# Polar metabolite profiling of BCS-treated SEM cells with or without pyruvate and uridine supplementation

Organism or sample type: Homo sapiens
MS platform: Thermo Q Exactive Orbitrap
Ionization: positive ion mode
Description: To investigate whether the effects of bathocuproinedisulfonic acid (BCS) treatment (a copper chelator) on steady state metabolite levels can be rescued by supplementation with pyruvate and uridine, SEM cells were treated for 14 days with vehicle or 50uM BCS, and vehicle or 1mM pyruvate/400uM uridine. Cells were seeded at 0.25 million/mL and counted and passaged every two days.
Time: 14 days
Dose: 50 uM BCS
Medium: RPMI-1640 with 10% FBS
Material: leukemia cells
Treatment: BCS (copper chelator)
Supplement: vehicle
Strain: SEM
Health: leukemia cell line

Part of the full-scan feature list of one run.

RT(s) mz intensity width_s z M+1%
1081 696.813 1.1e6 19 - -
1081 802.777 1.1e6 13 1 25
1081 729.788 1.1e6 12 - -
1081 581.835 1.0e6 20 - -
1081 727.814 1.0e6 18 - -
1081 687.794 8.6e5 20 - -
1081 499.826 8.6e5 20 - -
1081 740.779 7.7e5 19 - -
1081 234.905 7.6e5 31 - -
1081 466.839 7.2e5 22 - -
1082 128.953 2.9e8 32 1 1
1082 274.909 9.0e7 28 - -
1082 340.880 5.2e7 26 1 4
1082 168.945 3.4e7 32 1 1
1082 446.844 2.7e7 25 - -
1082 486.837 1.6e7 25 1 5
1082 424.862 1.2e7 25 1 5
1082 402.880 1.2e7 25 1 6
1082 208.938 8.1e6 29 - -
1082 530.827 6.5e6 25 1 6
1082 636.787 6.3e6 23 - -
1082 314.901 6.1e6 26 1 3
1082 592.826 5.7e6 23 - -
1082 738.806 2.9e6 22 1 13
1082 698.758 2.4e6 22 1 11
1082 906.769 2.1e6 22 1 17
1082 822.787 2.1e6 22 - -
1082 826.733 2.0e6 20 1 13
1082 800.804 1.5e6 22 - -
1082 625.782 1.3e6 18 - -
1082 780.794 1.1e6 20 - -
1082 833.779 1.1e6 19 1 22
1082 707.804 1.1e6 20 - -
1082 685.821 1.1e6 19 - -
1082 634.814 1.0e6 23 - -
1082 769.802 9.9e5 19 1 28
1082 771.775 8.9e5 19 - -
1082 811.796 8.7e5 19 1 16
1082 910.716 8.5e5 20 1 14
1082 948.757 8.3e5 19 - -
1082 694.840 8.0e5 26 - -
1082 667.788 7.4e5 19 - -
1082 970.738 7.0e5 18 - -
1082 550.837 6.6e5 23 - -
1084 234.917 9.9e7 29 1 3
1084 380.872 3.5e7 25 1 4
1084 552.810 1.6e7 25 - -
1084 592.800 6.5e6 23 1 7
1084 570.843 5.7e6 25 1 8
1084 676.802 4.6e6 23 1 12
1084 720.768 3.1e6 23 1 13
1084 716.823 2.5e6 25 - -
1084 928.752 2.1e6 19 1 15
1084 212.935 1.8e6 29 - -
1084 950.729 1.2e6 20 1 14
1084 749.792 1.0e6 22 1 29
1084 864.775 8.7e5 20 - -
1085 764.728 3.0e6 22 - -
1085 742.751 1.7e6 23 - -
1085 954.675 1.4e6 20 1 14
1085 711.749 1.2e6 20 - -
1085 656.797 1.1e6 19 - -
1085 791.785 1.0e6 18 1 21
1085 932.698 1.0e6 22 - -
1085 645.806 1.0e6 22 - -
1085 848.710 9.8e5 22 - -
1085 561.824 9.3e5 18 - -
1085 623.823 8.8e5 23 - -
1085 870.693 8.2e5 20 - -
1085 886.757 7.9e5 20 1 20
1085 612.832 7.7e5 22 - -
1085 448.848 7.2e5 25 - -
1085 519.837 6.9e5 22 - -
1087 128.958 2.6e6 29 - -
1087 128.949 2.2e6 15 - -
1087 605.789 1.5e6 20 - -
1087 917.761 8.8e5 22 1 23
1087 603.817 8.0e5 22 1 22
1087 875.767 7.9e5 20 - -
1087 234.929 7.4e5 29 - -
1087 583.807 6.8e5 19 - -
1088 447.847 1.3e6 23 - -
1088 855.756 6.7e5 20 - -
1089 128.957 1.8e6 31 - -
1091 128.949 1.3e6 12 - -
1095 144.927 1.0e6 6 - -
1100 118.086 1.5e6 25 - -
1100 171.149 8.2e5 91 1 13
1104 356.854 1.5e6 12 1 4
1104 396.846 1.0e6 11 - -
1104 462.818 6.9e5 11 - -
1106 250.891 4.6e6 11 1 3
1106 290.883 3.2e6 11 1 3
1107 144.927 2.1e7 12 1 1
1107 184.919 2.5e6 11 - -
1109 306.857 1.3e6 9 1 2
1110 266.865 2.3e6 11 1 2
1112 78.955 2.0e6 18 - -
1112 200.893 1.4e6 12 - -
1112 322.830 8.2e5 11 - -
